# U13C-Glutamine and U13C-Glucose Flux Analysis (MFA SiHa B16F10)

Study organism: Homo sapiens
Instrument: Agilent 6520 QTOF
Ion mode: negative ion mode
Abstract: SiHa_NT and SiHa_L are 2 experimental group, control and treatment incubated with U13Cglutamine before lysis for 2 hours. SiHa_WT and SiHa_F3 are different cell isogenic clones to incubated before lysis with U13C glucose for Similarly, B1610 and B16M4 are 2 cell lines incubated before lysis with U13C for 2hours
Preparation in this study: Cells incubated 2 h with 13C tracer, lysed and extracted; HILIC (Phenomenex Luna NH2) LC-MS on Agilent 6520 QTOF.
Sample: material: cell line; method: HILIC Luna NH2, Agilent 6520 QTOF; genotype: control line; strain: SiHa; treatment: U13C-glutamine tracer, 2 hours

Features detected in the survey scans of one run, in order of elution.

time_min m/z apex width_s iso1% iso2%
3.21 351.215 1.1e3 16 - -
3.22 309.100 2.9e3 50 - -
3.22 493.342 2.1e3 19 37 -
3.22 452.277 1.6e3 18 39 -
3.22 463.305 1.3e3 8 - -
3.22 353.128 1.2e3 36 - -
3.22 437.271 1.2e3 12 - -
3.22 431.110 1.1e3 14 - -
3.22 397.117 1.0e3 22 - -
3.24 795.517 3.3e3 19 57 -
3.24 298.989 3.2e3 59 22 -
3.24 480.308 3.2e3 18 - -
3.24 822.535 2.4e3 20 - -
3.24 212.085 1.6e3 4 - -
3.24 836.547 1.4e3 17 - -
3.24 400.126 1.1e3 22 - -
3.24 847.548 1.1e3 23 - -
3.26 341.120 1.8e3 75 - -
3.26 720.509 1.2e3 15 - -
3.26 846.550 1.1e3 5 - -
3.26 559.186 1.0e3 9 - -
3.26 308.100 9.9e2 40 - -
3.27 481.305 1.8e3 10 33 -
3.27 479.299 1.6e3 25 - -
3.27 401.116 1.5e3 16 - -
3.27 243.069 1.4e3 8 - -
3.27 673.518 1.0e3 11 - -
3.27 239.021 1.0e3 14 - -
3.29 232.926 1.3e3 18 - -
3.31 749.554 1.8e3 12 - -
3.31 307.081 1.6e3 9 - -
3.31 340.117 1.2e3 37 - -
3.31 275.106 1.1e3 6 - -
3.31 470.084 9.9e2 25 - -
3.32 798.536 2.1e3 23 - -
3.32 717.472 1.4e3 28 - -
3.32 183.011 1.3e3 17 - -
3.32 272.099 1.0e3 8 - -
3.34 823.545 1.5e3 27 - -
3.34 289.063 1.4e3 10 - -
3.34 157.030 1.1e3 36 - -
3.34 390.267 1.1e3 10 - -
3.36 786.530 1.1e3 25 72 -
3.37 388.251 2.8e3 16 - -
3.37 413.128 1.7e3 81 - -
3.37 281.105 1.3e3 6 - -
3.39 275.167 1.5e3 17 - -
3.39 465.151 1.2e3 12 - -
3.41 862.563 1.1e3 19 - -
3.42 824.548 1.1e3 25 - -
3.42 317.119 1.1e3 15 - -
3.42 173.956 1.0e3 12 - -
3.44 223.100 1.5e3 16 - -
3.44 218.035 1.4e3 16 - -
3.44 1041.041 1.4e3 395 - -
3.44 812.545 1.0e3 33 - -
3.46 277.076 2.4e3 38 - -
3.46 688.542 2.2e3 29 - -
3.46 398.121 1.5e3 95 - -
3.51 617.473 2.6e3 26 30 -
3.51 177.040 1.1e3 7 - -
3.51 362.012 1.1e3 20 - -
3.51 225.080 1.1e3 16 - -
3.52 465.161 1.3e3 7 - -
3.54 338.114 2.0e3 76 - -
3.54 205.052 2.0e3 91 - -
3.56 737.532 3.1e3 28 55 44
3.56 307.084 1.6e3 61 - -
3.56 777.571 1.0e3 25 56 -
3.57 328.117 2.4e3 50 - -
3.57 720.492 1.8e3 21 - -
3.57 358.241 1.1e3 21 - -
3.59 170.079 1.0e3 54 - -
3.61 207.136 2.4e3 23 - -
3.61 201.023 1.5e3 8 - -
3.61 298.072 9.9e2 18 - -
3.62 309.279 3.0e3 23 - -
3.62 201.025 1.5e3 14 - -
3.62 642.485 1.3e3 27 61 -
3.64 311.293 2.3e3 17 - -
3.66 230.995 2.0e3 15 - -
3.66 380.252 1.5e3 8 - -
3.66 218.040 1.5e3 20 - -
3.66 388.191 1.3e3 6 - -
3.66 825.560 1.2e3 20 - -
3.66 485.312 1.2e3 26 - -
3.66 413.133 1.1e3 10 - -
3.66 299.256 1.0e3 13 - -
3.67 509.307 2.6e3 27 - -
3.67 307.263 2.2e3 20 - -
3.67 462.312 2.1e3 8 - -
3.67 765.557 1.6e3 30 - -
3.67 365.341 1.2e3 19 - -
3.67 330.252 1.2e3 20 - -
3.67 400.121 1.2e3 9 - -
3.67 334.144 1.2e3 73 - -
3.67 496.344 1.1e3 9 - -
3.67 340.122 1.1e3 9 - -
3.67 61.989 1.1e3 44 - -
3.67 343.156 9.9e2 8 - -
3.69 496.277 1.6e3 19 45 -
3.69 201.028 1.0e3 9 - -
3.71 311.289 2.9e3 17 - -
3.71 282.154 1.0e3 32 - -
3.72 860.613 3.0e3 32 40 -
3.72 818.636 2.6e3 19 - -
3.72 230.998 2.0e3 17 - -
3.74 305.249 2.6e3 20 33 -
3.74 736.514 1.6e3 32 - -
3.74 819.620 1.4e3 21 - -
3.74 121.036 1.2e3 24 - -
3.74 481.300 1.1e3 9 - -
3.74 243.067 1.1e3 5 - -
3.74 295.262 1.0e3 14 - -
3.76 495.345 1.8e3 22 - -
3.76 299.307 1.4e3 19 - -
3.76 483.296 1.4e3 21 - -
3.76 472.199 1.4e3 22 - -
3.76 188.014 1.2e3 13 - -
3.76 232.923 1.0e3 14 - -
3.77 406.159 1.9e3 50 - -
3.77 819.630 1.5e3 15 - -
3.77 377.237 1.5e3 6 - -
3.79 467.315 3.2e3 27 - -
3.79 301.217 2.3e3 17 - -
3.79 241.075 2.0e3 16 - -
3.79 465.156 1.4e3 14 - -
3.79 226.074 1.3e3 14 - -
3.79 277.216 1.0e3 20 - -
3.81 224.089 3.1e3 58 - -
3.81 388.187 1.4e3 11 - -
3.81 305.058 1.1e3 8 - -
3.81 397.121 1.0e3 12 - -
3.82 271.228 2.1e3 24 - -
3.82 311.292 2.0e3 6 - -
3.82 258.241 1.4e3 20 - -
3.82 143.104 1.4e3 18 - -
3.82 714.508 9.9e2 35 53 -
3.84 463.094 2.6e3 116 - -
3.84 267.233 2.4e3 21 - -
3.84 801.553 2.1e3 40 - -
3.84 284.164 1.2e3 28 - -
3.84 791.529 1.0e3 19 - -
3.84 380.250 1.0e3 10 - -
3.86 89.111 1.5e3 31 - -
3.86 481.310 1.1e3 12 - -
3.87 251.202 2.0e3 25 - -
3.87 734.531 1.7e3 30 - -
3.87 259.246 1.6e3 24 - -
3.87 188.010 1.3e3 11 - -
3.87 449.291 1.2e3 8 - -
3.87 60.018 1.1e3 50 - -
3.87 451.291 1.1e3 50 - -
3.87 286.104 1.0e3 48 - -
3.89 277.074 2.3e3 25 - -
3.89 162.049 2.2e3 58 - -
3.89 171.136 1.0e3 16 - -
3.91 698.554 1.3e3 28 57 -
3.91 290.045 1.3e3 10 - -
3.91 144.038 1.3e3 56 - -
3.91 152.043 1.1e3 24 - -
3.91 225.189 1.0e3 7 - -
3.92 736.500 2.1e3 20 - -
3.92 241.079 1.5e3 13 - -
3.92 226.021 1.5e3 6 - -
3.92 398.125 1.4e3 11 - -
3.92 399.217 1.2e3 6 - -
3.92 353.216 1.2e3 18 - -
3.94 343.166 1.7e3 36 - -
3.94 351.129 1.5e3 16 - -
3.94 298.242 1.4e3 22 - -
3.94 131.194 1.3e3 63 - -
3.94 97.029 1.0e3 43 - -
3.96 477.307 2.2e3 22 - -
3.96 686.476 2.2e3 24 - -
3.96 228.206 2.2e3 28 - -
3.96 838.559 2.1e3 37 64 -
3.96 850.560 1.1e3 42 - -
3.96 343.225 9.8e2 20 - -
3.97 549.178 3.0e3 97 - -
3.97 433.283 2.7e3 24 - -
3.97 356.168 2.4e3 11 - -
3.97 845.603 1.6e3 20 - -
3.99 763.548 2.1e3 15 - -
3.99 388.187 1.8e3 31 - -
3.99 298.989 1.6e3 20 - -
3.99 358.132 1.4e3 7 - -
3.99 407.267 1.3e3 10 - -
3.99 886.612 1.3e3 15 - -
4.00 814.558 2.5e3 36 - -
4.00 401.125 1.9e3 49 - -
4.00 712.490 1.3e3 32 45 -
4.00 555.271 1.2e3 9 - -
4.00 203.003 1.0e3 19 - -
4.04 277.070 2.0e3 17 - -
4.04 372.062 1.9e3 18 - -
4.04 421.230 1.6e3 14 - -
4.04 737.506 9.8e2 14 70 -
4.05 229.207 1.4e3 19 - -
4.05 397.118 1.0e3 27 - -
